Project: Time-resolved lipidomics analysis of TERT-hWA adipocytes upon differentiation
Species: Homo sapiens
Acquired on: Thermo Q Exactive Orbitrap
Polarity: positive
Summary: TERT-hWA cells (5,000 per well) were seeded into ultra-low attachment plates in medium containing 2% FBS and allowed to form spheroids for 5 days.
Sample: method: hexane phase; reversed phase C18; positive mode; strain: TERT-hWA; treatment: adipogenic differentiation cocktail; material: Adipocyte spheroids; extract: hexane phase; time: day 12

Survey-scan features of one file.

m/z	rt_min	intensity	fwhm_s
718.7784	32.98	1.1e4	11
369.8878	32.98	8.8e3	11
492.8857	33.03	8.3e4	30
560.8731	33.03	5.6e4	24
482.8656	33.03	4.2e4	24
510.8165	33.03	4.0e4	22
316.8701	33.03	3.2e4	38
508.8589	33.03	3.1e4	24
578.8049	33.03	2.9e4	19
426.8434	33.03	2.7e4	27
686.8270	33.03	2.5e4	16
646.7930	33.03	2.2e4	16
516.8155	33.03	2.2e4	19
494.8320	33.03	2.0e4	16
630.8075	33.03	1.5e4	14
650.7911	33.03	1.4e4	19
838.7797	33.03	1.4e4	11
398.8918	33.03	1.3e4	19
330.9039	33.03	1.2e4	33
454.9140	33.03	1.1e4	14
428.8403	33.03	1.0e4	14
450.8234	33.03	9.5e3	11
268.1552	33.03	9.5e3	106
315.2732	33.03	8.9e3	57
258.2436	33.03	8.7e3	22
298.2469	33.03	7.6e3	19
442.8283	33.07	5.1e4	27
414.8779	33.07	4.6e4	27
566.8306	33.07	4.3e4	30
634.8188	33.07	2.7e4	24
702.8054	33.07	2.2e4	19
770.7936	33.07	1.8e4	19
606.8673	33.07	1.7e4	24
390.8144	33.07	1.2e4	25
748.7979	33.07	1.1e4	19
692.7840	33.07	1.1e4	11
386.9259	33.07	1.1e4	16
360.8514	33.07	1.0e4	22
314.8474	33.07	9.1e3	24
374.8403	33.12	7.2e4	30
346.8896	33.12	6.1e4	38
380.8397	33.12	2.5e4	33
538.8793	33.12	2.1e4	33
312.8521	33.12	1.9e4	41
488.8209	33.12	1.8e4	16
582.8034	33.12	1.8e4	25
556.8079	33.12	1.5e4	30
640.7767	33.12	1.4e4	22
624.7955	33.12	1.3e4	16
680.8110	33.12	1.2e4	22
690.8317	33.12	1.2e4	16
504.8426	33.12	1.1e4	27
432.8000	33.12	1.1e4	27
262.9164	33.12	1.1e4	44
516.7732	33.12	1.1e4	22
348.8868	33.12	1.1e4	14
674.8543	33.12	1.0e4	11
318.9383	33.12	9.9e3	22
377.8416	33.12	9.3e3	38
588.7602	33.12	9.2e3	11
584.7624	33.12	8.7e3	11
764.7757	33.12	8.3e3	19
454.7840	33.12	8.2e3	16
470.8924	33.16	2.5e4	41
708.7634	33.16	1.1e4	16
404.8490	33.16	1.1e4	25
308.8484	33.16	9.8e3	30
510.7989	33.16	8.5e3	38
309.8547	33.16	7.7e3	19
278.9017	33.21	6.5e4	52
420.8341	33.21	1.9e4	27
578.7447	33.21	1.4e4	65
612.8233	33.21	1.4e4	41
696.7881	33.21	1.3e4	33
448.7851	33.21	1.1e4	19
386.7960	33.21	9.7e3	41
546.7553	33.21	9.7e3	19
644.7742	33.21	9.3e3	33
562.7598	33.21	8.9e3	14
316.1761	33.21	8.0e3	36
402.9037	33.25	3.6e4	52
352.8464	33.25	3.4e4	46
330.8637	33.25	2.7e4	63
436.8548	33.25	1.1e4	55
618.7767	33.25	9.9e3	54
366.8086	33.25	9.6e3	30
351.8549	33.25	8.0e3	30
477.8490	33.25	7.9e3	22
408.8609	33.30	1.9e4	41
482.8045	33.30	1.4e4	35
251.9407	33.30	1.1e4	46
364.8625	33.30	8.1e3	19
334.9158	33.34	3.1e4	82
270.9718	33.34	3.0e4	63
584.7002	33.34	9.8e3	87
274.2385	33.34	7.4e3	16
566.7710	33.39	1.7e4	101
258.9302	33.39	1.4e4	79
400.9304	33.39	1.3e4	57
464.8755	33.39	1.0e4	49
